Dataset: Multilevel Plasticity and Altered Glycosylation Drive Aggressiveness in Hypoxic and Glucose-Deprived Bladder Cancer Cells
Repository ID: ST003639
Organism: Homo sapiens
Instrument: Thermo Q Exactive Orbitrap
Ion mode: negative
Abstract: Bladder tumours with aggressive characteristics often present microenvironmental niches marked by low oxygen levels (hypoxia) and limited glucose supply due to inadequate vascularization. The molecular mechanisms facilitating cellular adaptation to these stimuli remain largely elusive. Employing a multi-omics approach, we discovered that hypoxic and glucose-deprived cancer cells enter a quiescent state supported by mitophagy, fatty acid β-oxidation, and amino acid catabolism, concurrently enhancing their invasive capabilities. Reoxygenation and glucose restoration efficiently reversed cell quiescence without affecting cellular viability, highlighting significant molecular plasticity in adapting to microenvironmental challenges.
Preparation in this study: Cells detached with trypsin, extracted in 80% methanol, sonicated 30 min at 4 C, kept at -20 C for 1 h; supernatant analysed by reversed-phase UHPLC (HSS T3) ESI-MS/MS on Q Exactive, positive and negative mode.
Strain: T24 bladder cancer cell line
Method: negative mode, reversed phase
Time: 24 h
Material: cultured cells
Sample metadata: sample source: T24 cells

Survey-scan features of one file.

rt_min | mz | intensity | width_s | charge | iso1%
1.46 | 160.8488 | 1.2e5 | 35 | - | -
1.46 | 279.8587 | 1.0e5 | 5 | - | -
1.46 | 200.9717 | 9.5e4 | 5 | - | -
1.46 | 220.8454 | 7.3e4 | 28 | - | -
1.46 | 268.8251 | 5.7e4 | 13 | - | -
1.49 | 206.9155 | 2.7e5 | 7 | - | -
1.49 | 216.9446 | 1.5e5 | 7 | - | -
1.49 | 197.8802 | 1.2e5 | 17 | - | -
1.49 | 243.8819 | 1.1e5 | 5 | - | -
1.49 | 316.8758 | 9.3e4 | 43 | - | -
1.49 | 254.8442 | 6.6e4 | 17 | - | -
1.49 | 236.9693 | 5.4e4 | 5 | - | -
1.51 | 223.8396 | 1.1e5 | 38 | - | -
1.51 | 186.9295 | 6.9e4 | 16 | - | -
1.51 | 171.9040 | 6.7e4 | 25 | - | -
1.53 | 161.0451 | 4.8e5 | 7 | - | -
1.53 | 153.0318 | 3.2e5 | 4 | - | -
1.53 | 232.9152 | 2.3e5 | 48 | - | -
1.53 | 127.8805 | 9.8e4 | 70 | - | -
1.53 | 310.9319 | 8.7e4 | 118 | - | -
1.53 | 248.9100 | 8.0e4 | 36 | - | -
1.55 | 199.8993 | 5.4e5 | 52 | - | -
1.55 | 174.8648 | 2.6e5 | 64 | - | -
1.55 | 248.8879 | 2.0e5 | 49 | - | -
1.55 | 234.9119 | 7.4e4 | 30 | - | -
1.57 | 179.9361 | 5.2e5 | 76 | - | -
1.57 | 235.9266 | 3.9e5 | 68 | - | -
1.57 | 275.8807 | 2.1e5 | 64 | - | -
1.57 | 150.9464 | 1.8e5 | 426 | - | -
1.57 | 273.8287 | 9.5e4 | 19 | - | -
1.57 | 365.8159 | 7.7e4 | 29 | - | -
1.57 | 246.8489 | 7.1e4 | 39 | - | -
1.57 | 187.8698 | 5.9e4 | 6 | - | -
1.57 | 349.8434 | 5.7e4 | 18 | - | -
1.59 | 179.9026 | 3.6e5 | 420 | - | -
1.59 | 264.8825 | 1.3e5 | 80 | - | -
1.59 | 125.8833 | 1.2e5 | 61 | - | -
1.59 | 275.8251 | 8.6e4 | 21 | - | -
1.62 | 148.9492 | 4.3e5 | 40 | - | -
1.62 | 306.7735 | 2.8e5 | 38 | - | -
1.62 | 220.8536 | 2.7e5 | 46 | - | -
1.62 | 142.8753 | 1.1e5 | 60 | - | -
1.62 | 212.9387 | 1.0e5 | 111 | - | -
1.62 | 113.0235 | 1.0e5 | 148 | - | -
1.62 | 277.8779 | 8.6e4 | 34 | - | -
1.62 | 316.8245 | 7.9e4 | 27 | - | -
1.62 | 195.8878 | 7.6e4 | 33 | - | -
1.62 | 144.9087 | 5.7e4 | 35 | - | -
1.64 | 225.0020 | 5.4e5 | 9 | - | -
1.64 | 308.7705 | 2.5e5 | 40 | - | -
1.64 | 252.9973 | 2.3e5 | 12 | - | -
1.64 | 222.8504 | 1.9e5 | 43 | - | -
1.64 | 261.8934 | 1.8e5 | 9 | - | -
1.64 | 300.8322 | 1.8e5 | 281 | - | -
1.64 | 263.8903 | 1.6e5 | 10 | - | -
1.64 | 246.9270 | 1.3e5 | 69 | - | -
1.64 | 253.8615 | 1.2e5 | 9 | - | -
1.64 | 251.8643 | 1.2e5 | 7 | - | -
1.64 | 225.9160 | 1.1e5 | 9 | - | -
1.64 | 134.9138 | 9.6e4 | 289 | - | -
1.64 | 262.9219 | 7.2e4 | 25 | - | -
1.64 | 247.9242 | 6.3e4 | 18 | - | -
1.64 | 216.9372 | 6.0e4 | 17 | - | -
1.64 | 180.9462 | 5.3e4 | 10 | - | -
1.64 | 138.9287 | 5.3e4 | 12 | - | -
1.64 | 304.7786 | 5.0e4 | 8 | - | -
1.66 | 302.8268 | 1.2e5 | 31 | - | -
1.66 | 290.8045 | 9.7e4 | 158 | - | -
1.66 | 162.8324 | 9.6e4 | 25 | - | -
1.66 | 257.8823 | 7.6e4 | 30 | - | -
1.68 | 297.8281 | 3.4e5 | 38 | - | -
1.68 | 205.9358 | 2.0e5 | 69 | - | -
1.68 | 163.9409 | 1.5e5 | 81 | - | -
1.68 | 378.8462 | 1.4e5 | 46 | - | -
1.68 | 305.7764 | 1.3e5 | 33 | - | -
1.68 | 226.8241 | 1.2e5 | 42 | - | -
1.68 | 137.9094 | 1.2e5 | 362 | - | -
1.68 | 307.7735 | 1.1e5 | 39 | - | -
1.68 | 206.8606 | 1.1e5 | 69 | - | -
1.68 | 270.9129 | 9.1e4 | 35 | - | -
1.68 | 359.8722 | 7.3e4 | 27 | - | -
1.68 | 250.8849 | 6.7e4 | 31 | - | -
1.68 | 325.8634 | 6.1e4 | 25 | - | -
1.68 | 144.8723 | 6.1e4 | 23 | - | -
1.70 | 229.8747 | 5.6e5 | 59 | - | -
1.70 | 224.8272 | 3.9e5 | 39 | - | -
1.70 | 231.8716 | 1.9e5 | 59 | - | -
1.70 | 168.8753 | 1.5e5 | 73 | - | -
1.70 | 178.9043 | 1.4e5 | 161 | - | -
1.70 | 129.0186 | 1.2e5 | 44 | - | -
1.70 | 310.7676 | 8.5e4 | 35 | - | -
1.70 | 264.8737 | 7.6e4 | 35 | - | -
1.70 | 185.9392 | 7.2e4 | 35 | - | -
1.70 | 279.8616 | 5.5e4 | 9 | - | -
1.72 | 294.0307 | 5.4e5 | 5 | - | -
1.72 | 299.9742 | 5.2e5 | 5 | - | -
1.72 | 222.8301 | 4.8e5 | 34 | - | -
1.72 | 131.0343 | 2.0e5 | 8 | - | -
1.72 | 318.7993 | 1.3e5 | 264 | - | -
1.72 | 234.8562 | 1.2e5 | 43 | - | -
1.72 | 162.8457 | 9.6e4 | 20 | - | -
1.72 | 178.9854 | 6.8e4 | 10 | - | -
1.72 | 370.8379 | 5.6e4 | 6 | - | -
1.72 | 209.9354 | 5.4e4 | 10 | - | -
1.74 | 160.8296 | 1.3e5 | 30 | - | -
1.74 | 162.8264 | 1.2e5 | 31 | - | -
1.74 | 198.9075 | 7.8e4 | 26 | - | -
1.74 | 160.8511 | 7.5e4 | 22 | - | -
1.74 | 317.8025 | 7.0e4 | 26 | - | -
1.74 | 135.9458 | 6.8e4 | 34 | - | -
1.77 | 115.0392 | 5.5e5 | 530 | - | -
1.77 | 281.8557 | 1.9e5 | 57 | - | -
1.77 | 187.8515 | 1.1e5 | 26 | - | -
1.77 | 149.9501 | 5.4e4 | 16 | - | -
1.77 | 145.9303 | 5.3e4 | 8 | - | -
1.79 | 204.8637 | 1.2e5 | 50 | - | -
1.79 | 240.8301 | 5.9e4 | 23 | - | -
1.81 | 117.0549 | 1.9e5 | 37 | - | -
1.81 | 178.9688 | 7.9e4 | 18 | - | -
1.81 | 135.0445 | 6.7e4 | 23 | - | -
1.83 | 162.8504 | 1.3e5 | 21 | - | -
1.83 | 160.8531 | 1.2e5 | 29 | - | -
1.83 | 285.9096 | 1.2e5 | 120 | - | -
1.83 | 184.9342 | 1.2e5 | 204 | - | -
1.83 | 198.9364 | 8.6e4 | 75 | - | -
1.83 | 333.7930 | 7.4e4 | 13 | - | -
1.85 | 226.9278 | 2.3e5 | 102 | - | -
1.85 | 232.8592 | 1.9e5 | 40 | - | -
1.85 | 266.8861 | 1.0e5 | 29 | - | -
1.88 | 184.9437 | 2.4e5 | 116 | - | -
1.88 | 245.1149 | 1.7e5 | 7 | - | -
1.88 | 315.8055 | 1.1e5 | 258 | - | -
1.88 | 218.9314 | 1.0e5 | 188 | - | -
1.88 | 317.8225 | 7.8e4 | 11 | - | -
1.88 | 187.7921 | 7.2e4 | 46 | - | -
1.88 | 332.7964 | 7.0e4 | 26 | - | -
1.88 | 205.9160 | 6.4e4 | 9 | - | -
1.88 | 296.8407 | 5.8e4 | 8 | - | -
1.88 | 299.8353 | 5.7e4 | 7 | - | -
1.88 | 164.9341 | 5.5e4 | 8 | - | -
1.90 | 136.9317 | 1.7e5 | 439 | - | -
1.90 | 152.9040 | 1.1e5 | 40 | - | -
1.90 | 456.7893 | 9.9e4 | 26 | - | -
1.90 | 375.8447 | 9.7e4 | 36 | - | -
1.90 | 174.9637 | 6.5e4 | 7 | - | -
1.90 | 440.8165 | 6.1e4 | 9 | - | -
1.92 | 291.8847 | 3.7e5 | 96 | - | -
1.92 | 208.9172 | 1.6e5 | 96 | - | -
1.92 | 321.9061 | 1.1e5 | 20 | - | -
1.92 | 330.8084 | 9.4e4 | 12 | - | -
1.92 | 372.9029 | 9.3e4 | 23 | - | -
1.92 | 247.8729 | 8.7e4 | 18 | - | -
1.92 | 189.8490 | 7.7e4 | 47 | - | -
1.92 | 187.9418 | 7.5e4 | 13 | - | -
1.92 | 239.9158 | 7.3e4 | 17 | - | -
1.92 | 152.8945 | 7.0e4 | 22 | - | -
1.92 | 218.9642 | 6.3e4 | 11 | - | -
1.92 | 185.8454 | 6.2e4 | 18 | - | -
1.92 | 343.8220 | 6.2e4 | 12 | - | -
1.92 | 465.8214 | 5.8e4 | 8 | - | -
1.92 | 362.8755 | 5.7e4 | 5 | - | -
1.94 | 187.8523 | 1.2e5 | 35 | - | -
1.94 | 784.1533 | 1.1e5 | 5 | - | -
1.94 | 295.9064 | 1.0e5 | 72 | - | -
1.94 | 290.8625 | 8.7e4 | 27 | - | -
1.96 | 238.8588 | 1.6e5 | 42 | - | -
1.96 | 178.9849 | 9.7e4 | 21 | - | -
1.99 | 134.0465 | 2.2e5 | 8 | - | -
1.99 | 326.9054 | 2.0e5 | 7 | - | -
1.99 | 174.8287 | 1.3e5 | 109 | - | -
1.99 | 335.8931 | 1.2e5 | 13 | - | -
1.99 | 226.8624 | 1.1e5 | 99 | - | -
1.99 | 162.9824 | 9.7e4 | 52 | - | -
1.99 | 113.9881 | 8.3e4 | 72 | - | -
2.01 | 134.9873 | 5.0e5 | 170 | - | -
2.01 | 106.9922 | 3.2e5 | 200 | - | -
2.01 | 130.8744 | 2.0e5 | 89 | - | -
2.01 | 124.8849 | 1.3e5 | 52 | - | -
2.01 | 194.9897 | 1.2e5 | 103 | - | -
2.01 | 134.8744 | 1.2e5 | 96 | - | -
2.01 | 257.9550 | 9.8e4 | 98 | - | -
2.01 | 226.9814 | 9.6e4 | 87 | - | -
2.01 | 187.0609 | 9.0e4 | 8 | - | -
2.01 | 123.0080 | 7.7e4 | 31 | - | -
2.01 | 99.0078 | 7.5e4 | 26 | - | -
2.03 | 259.1308 | 2.6e5 | 6 | - | -
2.03 | 246.9659 | 2.1e5 | 22 | - | -
2.03 | 218.9705 | 1.8e5 | 39 | - | -
2.03 | 161.9253 | 1.7e5 | 169 | - | -
2.03 | 187.8462 | 1.5e5 | 105 | - | -
2.03 | 240.8560 | 1.2e5 | 38 | - | -
2.03 | 142.8679 | 7.2e4 | 23 | - | -
2.05 | 187.9295 | 8.3e4 | 52 | - | -
2.07 | 267.9112 | 1.6e5 | 88 | - | -
2.09 | 135.9458 | 6.1e4 | 16 | - | -
2.12 | 196.8850 | 3.9e5 | 237 | - | -
2.12 | 211.9083 | 1.0e5 | 102 | - | -
2.12 | 189.8431 | 9.2e4 | 100 | - | -
2.12 | 191.8622 | 6.9e4 | 10 | - | -
2.12 | 325.8636 | 6.5e4 | 7 | - | -
